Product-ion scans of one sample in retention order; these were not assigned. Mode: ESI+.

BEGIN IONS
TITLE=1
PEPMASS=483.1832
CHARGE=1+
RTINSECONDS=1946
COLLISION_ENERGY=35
466.2868 30
459.3176 5
437.6565 6
430.0433 7
363.2585 6
354.9196 6
330.0070 10
322.2004 100
321.1259 89
281.1891 22
280.1958 7
262.9587 8
246.8933 5
200.0623 17
183.2136 5
164.9942 4
END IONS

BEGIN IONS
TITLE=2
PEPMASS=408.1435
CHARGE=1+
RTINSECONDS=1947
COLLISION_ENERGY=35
279.1115 100
262.1177 8
261.0306 6
176.0645 6
END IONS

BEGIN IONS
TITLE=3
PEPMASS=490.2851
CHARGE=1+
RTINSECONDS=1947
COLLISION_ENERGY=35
284.1586 100
283.1432 65
END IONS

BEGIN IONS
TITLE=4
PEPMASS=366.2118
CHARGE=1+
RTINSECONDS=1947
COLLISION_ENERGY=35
356.8871 8
348.1831 100
338.2884 6
330.2457 16
295.0098 4
284.8265 4
266.2302 6
263.9193 4
231.2117 5
205.9658 4
203.2175 4
END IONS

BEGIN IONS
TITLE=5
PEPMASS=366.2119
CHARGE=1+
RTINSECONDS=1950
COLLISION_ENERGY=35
357.3875 8
349.0597 20
348.1171 100
338.0449 15
336.1844 5
330.2495 31
322.3628 4
300.8128 5
293.9961 9
237.0988 7
214.0190 4
204.1076 11
176.1694 6
156.1380 4
128.1621 6
END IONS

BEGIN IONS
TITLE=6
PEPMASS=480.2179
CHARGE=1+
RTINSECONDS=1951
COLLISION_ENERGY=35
395.0648 100
377.1960 47
248.2113 10
END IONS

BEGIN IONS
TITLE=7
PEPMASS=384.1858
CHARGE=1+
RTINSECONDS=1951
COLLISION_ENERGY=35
377.8220 23
374.7629 87
367.3613 57
365.9930 100
355.8522 7
343.1239 17
340.2603 6
321.1302 7
285.0461 8
279.7620 10
244.8405 8
238.8741 7
228.1667 7
222.2071 9
156.8462 21
END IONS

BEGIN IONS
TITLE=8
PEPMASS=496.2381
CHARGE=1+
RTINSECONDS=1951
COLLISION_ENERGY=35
479.0863 35
478.1073 100
460.1964 28
452.4493 12
451.4211 9
437.2448 63
430.8787 10
429.2055 10
410.9165 30
396.9601 14
393.2834 14
367.2125 11
365.8308 8
352.1755 24
350.2470 13
349.2490 8
335.1211 12
334.0591 81
317.3336 26
316.2756 14
311.1967 22
299.1782 24
258.9338 9
243.2824 8
234.2008 15
208.9647 14
162.9722 8
144.9476 8
END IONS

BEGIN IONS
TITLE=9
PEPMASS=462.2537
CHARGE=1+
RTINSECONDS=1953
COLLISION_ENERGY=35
283.1250 100
END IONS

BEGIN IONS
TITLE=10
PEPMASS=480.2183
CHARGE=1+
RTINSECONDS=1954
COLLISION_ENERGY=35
395.0774 100
377.2033 51
333.2538 5
248.2311 10
END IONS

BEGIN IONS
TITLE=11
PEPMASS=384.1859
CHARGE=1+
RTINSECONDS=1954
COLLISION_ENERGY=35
367.2692 78
366.1978 100
349.3249 10
348.6981 10
339.2554 15
338.0489 98
336.8259 12
336.0592 7
334.2179 52
331.2187 7
324.9091 10
323.8945 11
320.1006 20
318.2049 13
297.9165 7
297.1666 7
296.0276 6
295.1479 14
285.9981 6
273.7670 54
270.0667 8
267.1488 12
252.9739 9
252.3065 8
222.2019 36
193.9246 29
146.8961 5
END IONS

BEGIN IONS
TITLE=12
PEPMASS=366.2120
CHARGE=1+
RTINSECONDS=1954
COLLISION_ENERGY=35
357.3087 4
348.1968 100
338.3049 5
330.1777 11
320.1260 7
END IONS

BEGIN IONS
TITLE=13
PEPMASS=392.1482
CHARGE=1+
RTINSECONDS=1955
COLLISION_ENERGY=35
348.2719 5
317.2572 5
263.0468 20
245.0767 100
231.1449 22
END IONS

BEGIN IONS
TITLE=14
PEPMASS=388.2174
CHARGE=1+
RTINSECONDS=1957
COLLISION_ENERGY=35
209.0182 100
END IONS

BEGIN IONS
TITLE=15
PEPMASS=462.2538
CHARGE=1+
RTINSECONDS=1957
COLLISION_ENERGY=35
283.1631 100
END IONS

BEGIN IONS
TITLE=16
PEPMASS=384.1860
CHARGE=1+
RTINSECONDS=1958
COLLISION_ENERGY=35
375.1683 36
367.2315 37
366.3512 100
339.0677 4
338.3582 14
318.0444 7
309.0407 25
295.0239 24
263.1120 4
260.1437 15
258.7159 7
252.0747 6
222.0830 28
210.9370 13
205.0247 18
199.0561 8
187.0530 16
150.9772 11
147.1501 17
END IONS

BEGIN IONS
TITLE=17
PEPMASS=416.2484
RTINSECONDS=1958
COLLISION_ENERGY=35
209.0390 100
END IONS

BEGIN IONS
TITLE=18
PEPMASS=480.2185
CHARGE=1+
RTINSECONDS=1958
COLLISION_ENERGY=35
395.0880 100
377.2053 49
333.1098 5
248.1241 10
END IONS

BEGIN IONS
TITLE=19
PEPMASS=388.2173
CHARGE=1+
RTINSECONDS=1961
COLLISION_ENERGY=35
209.0342 100
END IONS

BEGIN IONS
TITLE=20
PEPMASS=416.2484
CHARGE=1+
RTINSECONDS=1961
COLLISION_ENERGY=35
209.0102 100
END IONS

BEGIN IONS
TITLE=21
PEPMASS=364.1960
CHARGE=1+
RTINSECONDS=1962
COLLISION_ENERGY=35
346.3110 24
337.1584 100
336.3575 59
328.1278 41
325.6503 40
321.7764 15
319.3043 33
318.3469 40
310.2113 12
298.2754 35
288.3116 28
287.2080 11
285.9115 34
280.0495 9
276.7610 61
264.2435 32
241.0125 20
201.1184 28
185.1173 62
167.1536 18
END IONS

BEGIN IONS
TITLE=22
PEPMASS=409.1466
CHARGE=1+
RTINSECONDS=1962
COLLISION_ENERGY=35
391.2975 5
390.3040 4
365.1597 10
280.0908 36
279.0654 100
262.0822 8
261.2475 4
END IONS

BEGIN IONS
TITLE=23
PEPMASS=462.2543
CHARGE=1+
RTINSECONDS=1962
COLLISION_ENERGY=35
445.0001 5
283.2072 100
END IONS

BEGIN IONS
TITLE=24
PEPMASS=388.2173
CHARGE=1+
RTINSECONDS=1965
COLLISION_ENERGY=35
209.0345 100
END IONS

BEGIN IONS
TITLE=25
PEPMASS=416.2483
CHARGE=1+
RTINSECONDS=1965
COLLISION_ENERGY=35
209.1399 100
END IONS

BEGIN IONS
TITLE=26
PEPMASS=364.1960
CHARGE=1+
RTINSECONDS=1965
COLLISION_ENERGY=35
347.3283 14
346.1580 92
337.1837 100
328.0675 19
322.1237 32
320.9303 23
319.2693 30
305.3577 61
304.1153 27
288.2239 19
276.2644 11
266.1317 13
244.2136 35
232.1855 14
214.0840 19
169.9643 17
165.9263 19
161.9898 25
161.0521 21
139.0819 10
131.0116 26
125.1239 13
END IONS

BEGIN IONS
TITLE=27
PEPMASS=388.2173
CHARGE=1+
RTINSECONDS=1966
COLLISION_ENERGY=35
345.1012 10
333.1082 24
210.0896 100
209.0629 86
END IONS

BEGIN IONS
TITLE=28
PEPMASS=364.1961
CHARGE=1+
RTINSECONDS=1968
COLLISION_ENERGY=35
347.1954 32
346.3479 21
345.6973 83
337.0579 23
336.0410 48
335.2596 28
321.8652 24
318.2668 33
303.3770 39
290.8008 23
285.9570 32
282.3357 23
274.1207 21
246.2531 12
244.9817 50
235.0411 53
214.0820 40
204.2576 27
179.2181 19
167.1769 100
162.0703 19
END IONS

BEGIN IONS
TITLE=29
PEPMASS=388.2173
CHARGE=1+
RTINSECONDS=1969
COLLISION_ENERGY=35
371.1339 5
210.0794 100
209.1213 75
END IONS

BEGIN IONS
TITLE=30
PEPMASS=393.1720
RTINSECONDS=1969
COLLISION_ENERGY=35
246.1393 6
245.0540 8
231.0638 100
END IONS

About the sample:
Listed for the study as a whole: Petroselinum crispum, blank sample
MS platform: LTQ-FT (Thermo Fisher Scientific)
Run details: treatment: greenhouse grown; tissue: shoot; organism: Petroselinum crispum; cultivar: Paramount
Data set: LC-MS analysis of parsley
Accession: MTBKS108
